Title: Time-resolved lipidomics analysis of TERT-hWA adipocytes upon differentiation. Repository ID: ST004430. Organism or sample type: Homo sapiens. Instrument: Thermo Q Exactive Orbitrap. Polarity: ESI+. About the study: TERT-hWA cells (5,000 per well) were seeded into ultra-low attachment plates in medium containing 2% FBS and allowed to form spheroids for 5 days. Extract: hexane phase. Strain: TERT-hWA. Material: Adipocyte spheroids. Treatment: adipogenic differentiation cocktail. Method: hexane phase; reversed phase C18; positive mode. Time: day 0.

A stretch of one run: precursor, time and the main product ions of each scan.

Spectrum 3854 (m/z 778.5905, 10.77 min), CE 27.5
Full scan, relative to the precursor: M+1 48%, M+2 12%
m/z 72.082[3]  74.097[7]  97.008[2]  115.123[5]  116.144[100].

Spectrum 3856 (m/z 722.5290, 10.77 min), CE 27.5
m/z 55.030[2]  59.061[37]  60.056[22]  60.082[100]  97.005[2]  97.009[2]  98.866[1]  392.799[1]  439.204[4]  495.267[55]  551.330[51]  555.324[3]  605.544[1]  607.392[28]  611.386[5]  625.473[1]  663.453[5]  667.455[6].

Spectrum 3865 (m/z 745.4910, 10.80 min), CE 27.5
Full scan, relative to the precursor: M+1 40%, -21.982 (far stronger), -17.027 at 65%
m/z 68.073[7]  80.949[15]  82.946[32]  83.061[48]  97.007[51]  152.142[6]  228.835[9]  234.777[6]  558.456[7]  685.437[100]  687.442[41].

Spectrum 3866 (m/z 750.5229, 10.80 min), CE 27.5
m/z 88.076[4]  88.113[100]  495.267[2]  551.329[1].

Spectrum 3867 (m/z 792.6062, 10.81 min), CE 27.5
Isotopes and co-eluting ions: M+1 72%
m/z 87.067[1]  88.113[4]  97.007[4]  130.159[100]  686.439[1].

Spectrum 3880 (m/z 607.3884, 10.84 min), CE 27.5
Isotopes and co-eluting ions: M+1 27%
m/z 55.028[1]  55.030[6]  57.071[3]  327.078[2]  383.141[11]  439.204[44]  495.267[100]  499.262[5]  551.329[14]  555.324[12].

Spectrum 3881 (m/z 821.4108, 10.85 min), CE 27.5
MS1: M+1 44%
m/z 88.867[1]  90.977[1]  97.007[8]  136.963[1]  159.124[2]  192.980[1]  204.004[1]  218.920[1]  226.952[2]  229.006[1]  258.746[1]  307.205[1]  532.724[1]  685.437[100]  685.487[2]  726.460[3]  745.493[3].

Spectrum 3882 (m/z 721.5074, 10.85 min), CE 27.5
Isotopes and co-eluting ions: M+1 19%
m/z 59.061[100]  84.081[1]  91.094[1]  97.007[7]  100.972[1]  270.212[1]  279.847[1]  361.084[1]  429.279[3]  465.670[1]  507.036[2]  561.832[1].

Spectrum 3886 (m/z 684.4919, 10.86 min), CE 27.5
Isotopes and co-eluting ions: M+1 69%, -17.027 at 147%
m/z 82.946[12]  97.006[60]  97.009[37]  158.964[13]  216.923[43]  218.920[52]  226.952[41]  228.855[25]  441.210[14]  442.212[13]  497.273[38]  498.277[100]  499.278[62]  553.336[19]  554.338[64]  555.342[81]  610.400[26]  611.407[48].

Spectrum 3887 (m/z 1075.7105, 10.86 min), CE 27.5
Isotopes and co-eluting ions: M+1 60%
m/z 97.008[3]  216.923[2]  301.141[3]  413.267[20]  685.437[100]  726.463[3]  745.495[4].

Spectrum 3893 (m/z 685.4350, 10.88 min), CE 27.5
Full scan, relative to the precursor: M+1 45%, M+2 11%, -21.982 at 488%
m/z 685.314[1]  685.437[100]  685.534[1]  685.559[1].

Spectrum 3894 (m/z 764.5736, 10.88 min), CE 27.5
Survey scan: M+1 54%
m/z 60.082[5]  102.128[100].

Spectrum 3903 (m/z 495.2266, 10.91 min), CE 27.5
m/z 55.030[2]  57.071[15]  327.078[39]  383.141[88]  387.136[2]  439.204[100]  443.199[9].

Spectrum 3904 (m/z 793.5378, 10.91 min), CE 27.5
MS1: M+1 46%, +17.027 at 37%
m/z 88.076[2]  88.113[4]  97.008[4]  130.159[100]  131.093[3]  131.163[19]  226.952[2]  233.154[56]  431.259[5]  449.306[2]  473.305[4]  485.307[3]  487.322[48]  501.336[3]  503.313[3]  531.311[6]  701.455[2]  736.472[8].

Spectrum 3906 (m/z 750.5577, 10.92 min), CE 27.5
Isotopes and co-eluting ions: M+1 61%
m/z 88.076[4]  88.113[100]  495.267[2]  551.329[2].

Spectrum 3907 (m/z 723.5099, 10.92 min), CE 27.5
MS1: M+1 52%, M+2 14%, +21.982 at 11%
m/z 59.061[22]  60.056[23]  60.082[100]  61.077[37]  61.085[8]  97.007[17]  439.203[4]  440.207[6]  495.268[33]  496.270[41]  551.329[19]  552.333[29]  556.327[6]  607.390[8]  608.396[19]  612.390[6]  664.458[8]  668.451[5].

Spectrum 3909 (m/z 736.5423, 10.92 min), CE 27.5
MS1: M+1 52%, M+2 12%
m/z 74.097[100]  97.007[1]  495.267[3]  551.330[2]  607.392[1].

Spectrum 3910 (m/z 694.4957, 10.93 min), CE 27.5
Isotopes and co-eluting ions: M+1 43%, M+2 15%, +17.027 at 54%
m/z 55.030[6]  57.071[2]  97.006[3]  158.964[1]  218.920[3]  226.952[5]  309.279[2]  311.295[2]  439.204[13]  495.267[100]  499.262[1]  551.330[88]  555.325[9]  607.392[43]  611.387[9]  663.454[9]  667.450[6].

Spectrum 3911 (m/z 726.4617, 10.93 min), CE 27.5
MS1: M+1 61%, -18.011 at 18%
m/z 85.917[1]  97.005[2]  97.008[6]  108.897[1]  158.965[2]  201.795[1]  216.923[2]  226.952[1]  229.001[2]  237.171[1]  286.216[1]  386.791[1]  439.369[1]  525.182[2]  608.400[1]  685.437[100]  685.489[2]  726.458[2].

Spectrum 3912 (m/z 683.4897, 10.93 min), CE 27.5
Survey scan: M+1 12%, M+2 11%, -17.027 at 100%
m/z 97.008[8]  440.206[9]  441.211[14]  442.214[11]  496.270[23]  497.273[78]  498.276[93]  552.333[11]  553.336[64]  554.339[100]  557.331[10]  558.335[8]  609.397[23]  610.402[56]  613.394[7]  614.395[13]  666.465[16]  670.458[10].

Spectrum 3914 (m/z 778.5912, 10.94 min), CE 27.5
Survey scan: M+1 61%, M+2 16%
m/z 66.066[1]  66.068[3]  72.082[4]  74.097[7]  97.008[2]  115.124[5]  116.107[1]  116.144[100].

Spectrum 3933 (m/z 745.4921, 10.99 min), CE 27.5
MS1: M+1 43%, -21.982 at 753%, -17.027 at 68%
m/z 83.061[54]  90.977[38]  97.008[76]  104.075[20]  158.964[34]  226.952[39]  266.831[23]  409.396[24]  425.851[25]  519.587[25]  685.440[100].

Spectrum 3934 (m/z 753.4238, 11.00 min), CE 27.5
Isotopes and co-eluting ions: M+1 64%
m/z 72.082[7]  73.085[3]  88.076[2]  88.113[32]  89.108[4]  89.116[7]  90.092[5]  90.977[5]  97.006[6]  97.009[8]  184.074[15]  218.920[2]  226.952[4]  228.784[4]  685.437[100]  726.461[3]  745.490[3]  753.413[4].

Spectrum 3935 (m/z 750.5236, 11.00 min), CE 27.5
m/z 88.076[4]  88.113[100]  216.923[2]  226.952[1]  495.267[2]  551.331[2].

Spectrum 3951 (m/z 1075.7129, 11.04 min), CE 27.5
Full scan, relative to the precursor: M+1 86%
m/z 97.006[2]  158.964[2]  226.952[1]  301.141[3]  413.267[18]  685.437[100]  726.464[2]  745.495[3].

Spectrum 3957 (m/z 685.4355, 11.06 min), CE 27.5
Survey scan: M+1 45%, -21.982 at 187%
m/z 97.008[1]  685.437[100].

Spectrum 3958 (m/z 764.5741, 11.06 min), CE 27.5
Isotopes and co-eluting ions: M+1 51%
m/z 60.082[5]  102.128[100].

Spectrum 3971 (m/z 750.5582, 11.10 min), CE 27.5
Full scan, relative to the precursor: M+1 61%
m/z 80.949[1]  88.076[4]  88.088[1]  88.113[100]  90.977[1]  216.923[7]  226.952[4]  495.267[1]  551.328[2].

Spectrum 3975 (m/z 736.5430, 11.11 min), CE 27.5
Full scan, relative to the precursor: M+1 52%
m/z 66.064[1]  66.065[6]  74.097[100]  90.977[2]  97.006[2]  226.952[1]  474.382[1]  495.267[4]  551.331[3]  607.394[2].

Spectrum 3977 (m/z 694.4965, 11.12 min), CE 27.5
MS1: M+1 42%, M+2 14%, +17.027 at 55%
m/z 55.030[4]  90.977[8]  97.007[17]  158.964[6]  218.920[17]  226.952[20]  229.034[4]  309.279[6]  311.295[7]  439.205[12]  495.267[100]  551.288[4]  551.330[78]  555.323[7]  607.392[50]  611.388[10]  663.456[14]  667.448[8].
